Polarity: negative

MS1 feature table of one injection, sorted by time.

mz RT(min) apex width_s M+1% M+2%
396.032 10.34 5.6e4 15 - -
208.047 10.34 4.9e4 14 - -
185.119 10.34 4.8e4 24 - -
366.058 10.34 4.6e4 11 - -
440.999 10.34 4.6e4 23 - -
396.048 10.34 4.5e4 21 - -
169.099 10.34 4.4e4 29 - -
520.991 10.34 3.6e4 12 - -
425.005 10.36 8.1e4 21 - -
281.028 10.36 5.2e4 23 - -
83.014 10.37 4.3e5 15 - -
291.084 10.37 1.9e5 15 14 -
755.082 10.37 1.4e5 14 - -
115.040 10.37 1.1e5 76 - -
112.012 10.37 1.1e5 57 - -
131.024 10.37 8.9e4 25 - -
177.041 10.37 7.8e4 41 - -
203.031 10.37 4.6e4 12 - -
244.986 10.37 4.4e4 8 - -
250.987 10.37 3.8e4 4 - -
381.032 10.37 3.7e4 4 - -
191.012 10.39 1.5e5 17 - -
147.024 10.39 1.0e5 11 - -
294.994 10.39 8.0e4 23 - -
78.959 10.39 5.3e4 15 - -
128.983 10.39 4.6e4 12 - -
461.025 10.39 4.2e4 10 - -
384.051 10.41 1.3e5 20 - -
249.027 10.41 7.3e4 14 - -
403.063 10.41 6.6e4 11 - -
313.005 10.41 5.0e4 18 - -
175.033 10.42 3.9e5 9 - -
341.074 10.42 3.4e5 32 - -
175.031 10.42 3.3e5 6 - -
279.053 10.42 2.0e5 4 - -
381.049 10.42 1.7e5 28 17 -
211.035 10.42 1.4e5 43 - -
332.063 10.42 9.0e4 5 - -
175.038 10.42 8.1e4 11 - -
360.047 10.42 7.0e4 5 - -
304.068 10.42 6.6e4 5 - -
426.071 10.42 6.4e4 26 - -
213.186 10.42 6.1e4 29 - -
278.059 10.42 5.7e4 4 - -
147.077 10.42 4.9e4 11 - -
245.031 10.42 4.8e4 11 - -
124.041 10.42 3.8e4 15 - -
251.018 10.42 3.7e4 11 - -
94.030 10.42 3.6e4 9 - -
343.029 10.44 8.4e4 18 - -
248.974 10.44 2.7e5 70 - -
402.062 10.44 2.2e5 15 - -
441.051 10.44 1.7e5 18 - -
231.051 10.44 1.4e5 12 17 -
371.048 10.44 1.4e5 33 - -
152.981 10.44 1.2e5 33 - -
237.125 10.44 1.0e5 45 - -
239.017 10.44 7.0e4 12 - -
128.981 10.44 4.5e4 21 - -
90.972 10.44 3.8e4 8 - -
257.958 10.44 3.8e4 5 - -
372.972 10.44 3.7e4 23 - -
156.067 10.44 3.6e4 11 - -
423.040 10.46 2.0e5 21 - -
361.040 10.46 6.1e4 20 - -
83.014 10.47 4.3e5 18 - -
405.030 10.47 1.2e5 20 - -
100.986 10.47 7.4e4 62 - -
209.020 10.47 7.2e4 35 - -
417.053 10.47 6.1e4 9 - -
507.080 10.47 5.9e4 18 27 -
213.002 10.47 5.4e4 15 - -
169.088 10.47 5.2e4 14 - -
144.031 10.47 4.9e4 35 - -
399.043 10.47 4.7e4 14 - -
444.974 10.47 3.6e4 17 - -
122.033 10.47 3.5e4 8 - -
187.098 10.49 3.8e4 17 - -
390.983 10.51 4.4e4 21 - -
157.015 10.52 4.7e4 20 - -
342.077 10.52 4.5e4 24 - -
381.006 10.52 3.9e4 14 - -
421.025 10.54 1.3e5 18 - -
439.036 10.54 5.4e4 9 - -
318.047 10.54 4.4e4 14 - -
175.035 10.54 1.9e5 11 - -
415.038 10.54 3.7e4 12 - -
118.023 10.54 3.6e4 12 - -
175.088 10.57 1.2e5 6 - -
109.041 10.57 3.8e4 15 - -
173.082 10.57 3.7e4 12 - -
71.014 10.59 2.7e5 6 - -
191.013 10.59 7.3e4 8 - -
229.012 10.59 4.9e4 14 - -
443.006 10.59 4.3e4 16 - -
164.028 10.62 1.1e5 15 - -
174.960 10.62 7.1e4 9 - -
866.131 10.62 4.7e4 11 - -
185.010 10.64 2.5e5 38 - -
175.086 10.64 1.6e5 8 - -
389.058 10.64 1.1e5 27 - -
382.551 10.64 5.6e4 11 - -
128.983 10.64 4.9e4 6 - -
198.955 10.64 3.5e4 11 - -
86.001 10.64 3.4e4 11 - -
228.052 10.64 3.4e4 8 - -
127.004 10.67 3.3e5 5 - -
261.110 10.67 2.1e5 11 13 -
185.021 10.67 1.4e5 17 - -
380.048 10.67 8.6e4 15 - -
172.958 10.67 8.4e4 20 - -
112.040 10.67 4.5e4 29 - -
103.040 10.67 3.5e4 6 - -
71.014 10.70 2.8e5 6 - -
103.004 10.70 2.6e5 36 - -
175.033 10.70 2.5e5 12 - -
154.999 10.70 2.1e5 14 - -
355.053 10.70 1.7e5 12 16 -
212.021 10.70 1.3e5 14 - -
135.945 10.70 1.3e5 84 - -
172.026 10.70 1.2e5 11 - -
175.089 10.70 1.0e5 8 - -
311.063 10.70 8.9e4 11 - -
330.047 10.70 8.6e4 21 - -
398.059 10.70 7.3e4 6 - -
162.013 10.70 5.5e4 11 - -
263.040 10.70 4.9e4 6 - -
141.031 10.70 4.7e4 8 - -
372.039 10.70 3.8e4 9 - -
239.004 10.70 3.5e4 8 - -
337.042 10.71 2.6e5 15 16 -
235.046 10.71 4.8e4 18 - -
359.044 10.72 3.9e5 12 16 -
76.970 10.72 2.4e5 88 - -
293.052 10.72 9.0e4 14 - -
318.053 10.72 7.8e4 6 - -
221.061 10.72 7.8e4 9 - -
87.045 10.72 6.2e4 65 - -
159.030 10.72 5.4e4 21 - -
193.036 10.72 4.8e4 21 - -
409.100 10.72 4.7e4 12 - -
282.034 10.72 3.5e4 12 - -
333.060 10.74 4.3e5 11 - -
345.028 10.74 4.1e4 11 - -
323.063 10.75 3.4e5 23 13 -
201.038 10.75 2.2e5 15 - -
363.075 10.75 1.9e5 9 12 -
359.120 10.75 1.6e5 9 - -
358.047 10.75 1.1e5 11 - -
141.020 10.75 1.0e5 18 - -
265.020 10.75 7.9e4 14 - -
356.977 10.75 6.8e4 9 - -
153.020 10.75 6.1e4 51 - -
205.053 10.75 6.0e4 11 - -
388.967 10.75 5.0e4 15 - -
241.031 10.75 4.6e4 15 - -
259.046 10.75 3.6e4 23 - -
139.004 10.75 3.6e4 8 - -
394.068 10.77 9.0e4 12 - -
367.106 10.77 8.2e4 9 - -
395.065 10.77 3.9e5 11 13 -
175.035 10.77 1.8e5 12 - -
125.025 10.77 1.4e5 20 - -
174.005 10.77 1.2e5 14 - -
397.081 10.77 9.8e4 10 8 -
179.064 10.77 9.3e4 12 - -
259.023 10.77 8.2e4 15 - -
236.042 10.77 6.8e4 9 - -
362.079 10.77 5.7e4 8 - -
323.079 10.77 5.5e4 6 - -
160.026 10.77 5.2e4 41 - -
183.103 10.77 4.2e4 11 - -
221.013 10.77 3.5e4 6 - -
382.063 10.79 2.0e5 11 - -
480.983 10.79 8.9e4 18 - -
206.031 10.80 2.6e5 14 - -
239.078 10.80 1.8e5 12 - -
407.009 10.80 1.1e5 12 - -
283.030 10.80 1.0e5 14 - -
179.049 10.80 1.0e5 12 - -
215.033 10.80 6.7e4 11 - -
142.015 10.80 6.1e4 20 - -
188.020 10.80 5.9e4 38 - -
146.025 10.80 5.7e4 59 - -
179.119 10.80 5.7e4 9 - -
481.980 10.80 5.3e4 20 - -
222.062 10.80 4.7e4 14 - -
321.064 10.82 3.9e5 8 13 -
365.054 10.82 3.8e5 9 10 -
360.027 10.82 3.7e5 14 - -
376.022 10.82 7.7e4 15 - -
316.037 10.82 4.4e5 11 - -
133.009 10.82 2.6e5 9 - -
333.028 10.82 2.4e5 11 13 -
277.038 10.82 2.1e5 12 - -
236.988 10.82 2.0e5 11 - -
198.986 10.82 1.2e5 15 - -
364.058 10.82 1.2e5 9 - -
334.059 10.82 9.9e4 12 - -
320.068 10.82 8.4e4 8 - -
428.991 10.82 6.1e4 14 - -
235.992 10.82 5.7e4 9 - -
375.020 10.82 4.1e4 11 - -
331.030 10.82 3.9e4 9 - -
289.038 10.82 3.8e4 11 - -
349.059 10.82 3.8e4 13 - -
387.043 10.82 3.6e4 5 - -
303.017 10.82 3.6e4 14 - -
373.022 10.82 3.4e4 6 - -
350.054 10.82 3.4e4 11 - -
320.031 10.84 1.0e5 12 - -
376.999 10.84 6.2e4 8 - -
553.085 10.84 3.6e4 17 - -
133.019 10.85 1.7e5 9 - -
102.020 10.85 8.9e4 47 - -
133.007 10.85 7.2e4 9 - -
348.039 10.85 6.9e4 8 - -
133.023 10.85 6.3e4 8 - -
280.978 10.85 5.8e4 12 - -
162.049 10.85 5.7e4 11 - -
101.036 10.85 5.7e4 23 - -
314.966 10.85 5.6e4 9 - -
337.083 10.85 5.1e4 6 - -
383.067 10.85 5.0e4 11 - -
137.028 10.85 4.9e4 11 - -
156.031 10.85 3.9e4 14 - -
299.016 10.85 3.8e4 9 - -
204.015 10.85 3.5e4 20 - -
326.974 10.87 3.6e4 17 - -
321.028 10.87 4.2e5 12 11 -
71.014 10.87 3.7e5 42 - -
377.018 10.87 3.2e5 15 16 -
318.016 10.87 2.8e5 9 - -
353.037 10.87 1.6e5 15 - -
274.026 10.87 1.6e5 8 13 35
88.988 10.87 1.4e5 9 - -
96.978 10.87 1.3e5 84 - -
308.993 10.87 1.1e5 8 - -
332.032 10.87 8.2e4 9 - -
276.041 10.87 7.6e4 12 - -
381.068 10.87 7.5e4 22 - -
112.004 10.87 6.8e4 15 - -
364.005 10.87 6.8e4 11 - -
159.011 10.87 5.2e4 9 - -
325.042 10.87 5.0e4 18 - -
463.073 10.87 4.2e4 14 - -
374.018 10.87 4.1e4 14 - -
445.054 10.87 3.8e4 6 - -
313.042 10.87 3.6e4 9 - -
463.055 10.87 3.6e4 8 - -
294.984 10.89 4.0e4 18 - -
168.991 10.90 2.0e5 12 - -
362.006 10.90 1.3e5 9 - -
86.025 10.90 1.2e5 24 - -
175.034 10.90 1.1e5 6 - -
201.005 10.90 8.1e4 17 - -
305.033 10.90 7.8e4 13 - -
158.010 10.90 7.3e4 23 - -
101.061 10.90 5.7e4 41 - -
303.036 10.90 4.5e4 12 - -
247.027 10.90 4.5e4 9 - -
249.043 10.90 4.0e4 8 - -
507.044 10.90 3.6e4 8 - -
350.026 10.92 1.6e5 12 - -
369.032 10.92 4.7e4 12 - -
364.022 10.92 4.0e4 12 - -
315.017 10.92 3.6e4 9 - -
395.029 10.92 3.6e5 18 20 -
365.018 10.92 1.9e5 12 - -
318.047 10.92 1.7e5 11 - -
229.036 10.92 8.5e4 14 - -
465.089 10.92 6.1e4 15 - -
394.044 10.92 4.4e4 15 - -
185.155 10.92 3.9e4 12 - -
625.950 10.94 4.6e4 5 - -
379.069 10.95 1.7e5 20 - -
424.041 10.95 1.5e5 6 - -
394.032 10.95 9.3e4 15 - -
170.994 10.95 7.7e4 20 - -
205.160 10.95 4.0e4 8 - -
103.040 10.95 3.5e4 17 - -
348.027 10.97 4.0e5 12 - -
321.047 10.97 3.0e5 11 12 -
426.983 10.97 1.5e5 5 15 -
188.982 10.97 1.2e5 35 - -
289.033 10.97 1.0e5 12 - -
129.031 10.97 7.9e4 20 - -
389.018 10.97 7.4e4 7 - -
382.994 10.97 6.8e4 4 - -
507.080 10.97 6.5e4 12 - -
146.994 10.97 6.2e4 8 - -
549.939 10.97 5.8e4 6 - -
144.067 10.97 5.7e4 15 - -
385.027 10.97 5.1e4 7 - -
288.976 10.97 4.0e4 6 - -
239.060 10.97 3.6e4 11 - -
319.031 10.97 3.6e4 5 - -
102.028 10.97 3.5e4 6 - -
388.021 10.97 3.5e4 5 - -
310.989 11.00 1.4e5 8 - -
517.971 11.00 1.2e5 10 55 -
493.065 11.00 3.6e4 6 - -
244.986 11.00 3.5e4 5 - -
537.054 11.02 1.3e5 10 - -
516.974 11.02 1.1e5 10 63 -
539.070 11.02 4.5e4 11 - -
545.969 11.02 1.3e5 13 - -
587.980 11.02 1.2e5 13 - -
392.904 11.02 1.2e5 16 24 -
589.976 11.02 7.2e4 10 - -
136.041 11.02 6.7e4 12 - -
280.984 11.02 4.0e4 4 - -
425.059 11.02 3.9e4 3 - -
531.950 11.05 1.5e5 13 - -
557.082 11.05 6.7e4 6 - -
560.907 11.05 6.0e4 9 - -
570.966 11.05 5.0e4 9 - -
293.487 11.05 4.4e4 6 - -
736.985 11.07 3.6e5 15 - -
78.959 11.07 2.8e5 22 - -
134.047 11.07 1.9e5 22 - -
72.993 11.07 1.9e5 7 - -
265.471 11.07 1.1e5 9 - -
284.979 11.07 9.7e4 6 - -
278.952 11.07 8.9e4 9 - -
440.999 11.07 8.2e4 7 - -
598.104 11.07 6.5e4 3 - -
90.971 11.07 6.5e4 14 - -
423.112 11.07 6.0e4 9 - -
505.950 11.07 5.9e4 10 - -
547.963 11.07 5.4e4 12 - -
279.950 11.07 4.9e4 6 - -
546.969 11.07 3.9e4 9 - -
506.294 11.07 3.8e4 9 - -
423.266 11.09 8.6e4 7 - -
429.020 11.09 3.9e4 12 - -
423.247 11.10 3.0e5 16 - -
367.487 11.10 2.0e5 6 - -
306.052 11.10 1.7e5 19 - -
558.913 11.10 1.2e5 15 - -
78.958 11.10 8.3e4 15 - -
260.860 11.10 5.8e4 7 - -
536.959 11.12 5.2e4 7 - -
428.017 11.12 4.6e5 18 - -
509.988 11.12 1.9e5 14 - -
143.072 11.12 1.4e5 85 - -
439.055 11.12 1.3e5 18 - -
713.506 11.12 1.3e5 21 - -
368.484 11.12 1.3e5 15 - -
440.984 11.12 1.0e5 5 - -
101.003 11.12 9.8e4 7 - -
501.000 11.12 8.0e4 4 - -
366.999 11.12 7.2e4 4 - -
422.066 11.12 6.5e4 25 - -
244.962 11.12 6.5e4 13 - -
89.006 11.15 2.2e5 12 - -
738.981 11.15 2.1e5 12 - -
88.986 11.15 2.0e5 27 - -
421.998 11.15 1.6e5 30 - -
437.007 11.15 1.3e5 37 - -
308.051 11.15 1.2e5 11 - -
289.116 11.15 1.0e5 6 - -
101.004 11.15 1.0e5 22 - -
561.910 11.15 5.8e4 13 - -
278.056 11.17 1.7e5 22 - -
421.798 11.17 9.5e4 23 - -
72.993 11.17 2.7e5 15 - -
86.001 11.17 1.6e5 15 - -
228.985 11.17 1.2e5 14 - -
453.071 11.17 8.3e4 12 - -
71.892 11.17 6.7e4 7 - -
497.139 11.17 5.9e4 6 - -
422.052 11.19 1.3e5 15 - -
422.005 11.19 9.2e4 18 - -
207.093 11.20 3.3e5 16 - -
74.001 11.20 2.1e5 15 - -
98.025 11.20 2.0e5 6 - -
516.960 11.20 1.7e5 4 - -
282.021 11.20 1.1e5 12 - -
422.258 11.20 1.0e5 13 - -
438.009 11.20 6.7e4 7 - -
424.003 11.22 8.3e4 6 - -
403.992 11.22 3.3e5 14 - -
105.758 11.22 3.0e5 28 - -
380.037 11.22 2.2e5 21 33 -
290.008 11.22 1.9e5 9 - -
282.519 11.22 1.7e5 9 - -
101.005 11.22 1.2e5 16 - -
261.025 11.22 8.4e4 10 - -
423.061 11.25 3.9e5 27 - -
402.996 11.25 1.5e5 16 - -
142.051 11.25 1.4e5 93 - -
408.033 11.25 1.2e5 9 - -
421.043 11.25 1.0e5 4 - -
304.982 11.25 9.1e4 13 - -
367.988 11.25 7.5e4 16 - -
330.047 11.25 6.9e4 4 - -
422.781 11.27 1.5e5 7 - -
423.255 11.27 3.6e5 8 - -
135.039 11.27 3.4e5 6 - -
